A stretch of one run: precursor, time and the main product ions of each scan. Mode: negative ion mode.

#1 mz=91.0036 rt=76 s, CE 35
m=82.2475 i=90,
m=81.5606 i=84,
m=80.8828 i=84,
m=80.1308 i=90,
m=74.6003 i=100,
m=66.4158 i=76,
m=65.5744 i=95,
m=64.2324 i=94,
m=64.1223 i=84,
m=58.5404 i=88

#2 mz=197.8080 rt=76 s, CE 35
m=197.8070 i=49,
m=162.8382 i=100,
m=160.8413 i=38

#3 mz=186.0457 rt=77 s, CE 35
m=186.0446 i=96,
m=114.0235 i=100

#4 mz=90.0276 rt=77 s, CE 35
m=90.0272 i=100,
m=88.0114 i=1,
m=72.0166 i=1

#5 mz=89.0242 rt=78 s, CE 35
m=89.0238 i=100,
m=87.0081 i=2

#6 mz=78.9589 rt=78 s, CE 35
m=78.9584 i=100,
m=62.9635 i=1

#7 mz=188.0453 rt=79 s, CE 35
m=188.0441 i=100,
m=116.0234 i=50,
m=115.0200 i=52,
m=114.0236 i=2,
m=97.9730 i=2,
m=96.9689 i=50,
m=78.9585 i=24

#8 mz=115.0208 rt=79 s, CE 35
m=115.0201 i=100,
m=110.0481 i=4,
m=97.9307 i=33,
m=96.9690 i=16,
m=78.9585 i=59

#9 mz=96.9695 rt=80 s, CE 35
m=96.9690 i=11,
m=78.9583 i=100

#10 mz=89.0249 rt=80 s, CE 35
m=89.0237 i=100,
m=87.0081 i=2

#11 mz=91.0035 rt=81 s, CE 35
m=89.3781 i=83,
m=74.6361 i=84,
m=71.4214 i=88,
m=61.3839 i=100

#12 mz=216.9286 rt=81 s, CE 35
m=198.9169 i=10,
m=154.8976 i=4,
m=96.9690 i=100,
m=78.9585 i=79

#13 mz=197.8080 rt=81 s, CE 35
m=197.8070 i=51,
m=162.8382 i=100,
m=160.8414 i=38

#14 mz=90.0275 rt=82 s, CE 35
m=90.0272 i=100,
m=88.0114 i=2,
m=84.2427 i=1,
m=75.7596 i=1,
m=72.0166 i=2,
m=65.3880 i=1,
m=61.7177 i=1,
m=55.4546 i=2

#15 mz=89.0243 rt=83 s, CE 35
m=89.0238 i=100,
m=87.0082 i=2

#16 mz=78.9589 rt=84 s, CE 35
m=78.9584 i=100,
m=62.9634 i=2

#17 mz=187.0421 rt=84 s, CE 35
m=187.0409 i=25,
m=115.0201 i=29,
m=96.9690 i=100,
m=78.9585 i=59

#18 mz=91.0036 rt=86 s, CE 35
m=86.6311 i=92,
m=67.2721 i=100,
m=63.7682 i=91,
m=60.1604 i=93,
m=52.5675 i=90

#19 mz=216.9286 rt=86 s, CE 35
m=199.8497 i=3,
m=198.9165 i=7,
m=170.8921 i=4,
m=154.8977 i=5,
m=96.9690 i=100,
m=80.9741 i=7,
m=78.9584 i=83

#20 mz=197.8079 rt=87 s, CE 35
m=197.8070 i=49,
m=162.8382 i=100,
m=160.8414 i=38

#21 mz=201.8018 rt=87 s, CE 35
m=201.8010 i=50,
m=166.8322 i=31,
m=164.8353 i=100

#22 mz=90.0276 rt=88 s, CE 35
m=90.0272 i=100,
m=88.0116 i=3,
m=78.0206 i=2,
m=76.1008 i=3

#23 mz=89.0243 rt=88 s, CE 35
m=89.0238 i=100,
m=87.0081 i=2

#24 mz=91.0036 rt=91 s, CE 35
m=88.4606 i=100,
m=85.6478 i=94,
m=76.8198 i=95,
m=70.2422 i=85,
m=63.0768 i=86,
m=61.1695 i=92,
m=54.0540 i=78

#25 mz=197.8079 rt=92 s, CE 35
m=197.8069 i=52,
m=162.8381 i=100,
m=160.8413 i=38

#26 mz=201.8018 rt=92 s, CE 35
m=201.8010 i=49,
m=166.8322 i=30,
m=164.8352 i=100

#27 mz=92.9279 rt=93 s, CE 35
m=92.9274 i=100,
m=81.1045 i=4,
m=79.0580 i=4,
m=50.0382 i=4

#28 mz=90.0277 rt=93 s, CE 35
m=90.0272 i=100,
m=80.1653 i=4,
m=75.0105 i=4,
m=72.0166 i=4,
m=53.4171 i=4,
m=53.2343 i=4,
m=50.6992 i=3

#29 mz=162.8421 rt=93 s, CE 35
m=110.0988 i=24,
m=80.9741 i=100

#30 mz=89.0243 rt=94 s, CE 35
m=89.0238 i=100,
m=87.0081 i=2

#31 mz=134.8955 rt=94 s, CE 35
m=134.8940 i=11,
m=96.9690 i=7,
m=92.0246 i=100,
m=78.9585 i=5,
m=66.0092 i=3,
m=65.0140 i=6

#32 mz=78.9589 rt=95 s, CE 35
m=78.9584 i=100,
m=67.8964 i=2,
m=66.6601 i=2,
m=65.8208 i=2,
m=58.0233 i=2,
m=53.0123 i=2,
m=51.9319 i=2,
m=51.6531 i=2

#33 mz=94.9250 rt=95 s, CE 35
m=94.9245 i=100,
m=80.3242 i=5,
m=76.1062 i=5,
m=66.3782 i=5,
m=59.0573 i=5,
m=57.6756 i=5,
m=55.7033 i=5,
m=54.3625 i=5,
m=53.7077 i=5

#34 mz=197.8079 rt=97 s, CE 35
m=197.8069 i=48,
m=162.8382 i=100,
m=160.8413 i=38

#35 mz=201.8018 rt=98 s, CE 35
m=201.8010 i=48,
m=166.8322 i=31,
m=164.8352 i=100

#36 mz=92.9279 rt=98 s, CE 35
m=92.9274 i=100,
m=73.0468 i=3,
m=72.8007 i=5,
m=72.5685 i=4,
m=54.6003 i=4

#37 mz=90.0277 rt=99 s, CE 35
m=90.0272 i=100,
m=78.0774 i=3,
m=69.1571 i=3,
m=65.7847 i=3,
m=57.4024 i=4,
m=54.5450 i=4

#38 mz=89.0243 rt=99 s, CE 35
m=89.0238 i=100,
m=87.0081 i=2

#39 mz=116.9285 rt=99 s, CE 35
m=116.9278 i=100,
m=99.9251 i=88,
m=80.9741 i=5

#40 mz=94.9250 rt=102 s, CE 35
m=94.9244 i=100,
m=79.9568 i=12,
m=62.9635 i=7

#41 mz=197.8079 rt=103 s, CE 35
m=197.8069 i=49,
m=162.8381 i=100,
m=160.8413 i=38

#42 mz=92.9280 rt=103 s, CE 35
m=92.9274 i=100,
m=66.6996 i=5

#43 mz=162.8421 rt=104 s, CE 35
m=94.9240 i=100,
m=59.0625 i=52,
m=55.0170 i=54

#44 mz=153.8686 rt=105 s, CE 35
m=153.8676 i=100,
m=118.8988 i=6,
m=82.0292 i=8,
m=79.9522 i=2,
m=78.9584 i=1,
m=68.0489 i=1

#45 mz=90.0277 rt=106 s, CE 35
m=90.0271 i=100,
m=70.0073 i=4,
m=54.8919 i=4,
m=54.0505 i=4,
m=51.9651 i=4

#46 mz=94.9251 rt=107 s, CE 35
m=94.9245 i=100,
m=76.3478 i=10,
m=75.3998 i=10,
m=58.9912 i=10,
m=58.3774 i=13,
m=56.8502 i=11,
m=56.5238 i=10,
m=55.5229 i=9,
m=54.4057 i=10

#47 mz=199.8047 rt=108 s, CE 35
m=199.8040 i=71,
m=164.8352 i=90,
m=162.8382 i=100,
m=80.9741 i=4

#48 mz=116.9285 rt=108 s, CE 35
m=116.9277 i=100,
m=99.9251 i=86

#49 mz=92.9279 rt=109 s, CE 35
m=92.9273 i=100,
m=77.1849 i=9,
m=59.8100 i=9,
m=54.0957 i=10

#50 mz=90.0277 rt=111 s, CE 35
m=90.0272 i=100,
m=86.1209 i=4,
m=83.9017 i=4,
m=72.1034 i=4

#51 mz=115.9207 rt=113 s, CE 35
m=115.9200 i=100,
m=99.9251 i=85,
m=98.0240 i=3,
m=74.0239 i=3,
m=72.0447 i=4,
m=65.8859 i=3,
m=52.9941 i=3

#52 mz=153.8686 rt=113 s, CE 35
m=153.8676 i=100,
m=118.8988 i=2,
m=82.0293 i=11,
m=63.9468 i=3

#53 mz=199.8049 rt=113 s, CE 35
m=199.8039 i=74,
m=164.8352 i=91,
m=162.8382 i=100,
m=80.9741 i=7,
m=78.9584 i=3,
m=62.9636 i=3

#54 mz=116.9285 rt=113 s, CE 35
m=116.9277 i=100,
m=99.9252 i=87

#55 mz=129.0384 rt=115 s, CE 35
m=129.0379 i=100,
m=85.0288 i=2,
m=76.2231 i=2,
m=72.9168 i=1,
m=54.1377 i=1,
m=54.1270 i=1,
m=52.5600 i=2

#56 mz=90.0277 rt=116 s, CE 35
m=90.0272 i=100,
m=87.3951 i=4,
m=80.8761 i=4,
m=78.4198 i=4,
m=72.9891 i=4,
m=62.8039 i=4,
m=50.2075 i=4

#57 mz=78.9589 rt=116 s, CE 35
m=78.9584 i=100,
m=73.2917 i=4,
m=52.3083 i=4

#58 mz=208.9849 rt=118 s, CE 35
m=151.0252 i=100,
m=108.0197 i=20,
m=87.0081 i=4

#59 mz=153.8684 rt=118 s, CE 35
m=153.8676 i=84,
m=148.8213 i=22,
m=148.8106 i=24,
m=82.0292 i=100,
m=69.9775 i=18

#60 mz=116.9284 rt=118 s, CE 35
m=116.9278 i=100,
m=99.9251 i=91

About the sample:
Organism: Homo sapiens
Acquired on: Thermo Fusion Tribrid Orbitrap
Treatment: none (non-IBD control)
Clinical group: non-IBD control
Material: colon biopsy
Sample: sample source: Biopsy; chromatography: Reversed phase; ACQUITY UPLC CSH C18 (100 x 1 mm, 1.7 um); factor: Control
Study: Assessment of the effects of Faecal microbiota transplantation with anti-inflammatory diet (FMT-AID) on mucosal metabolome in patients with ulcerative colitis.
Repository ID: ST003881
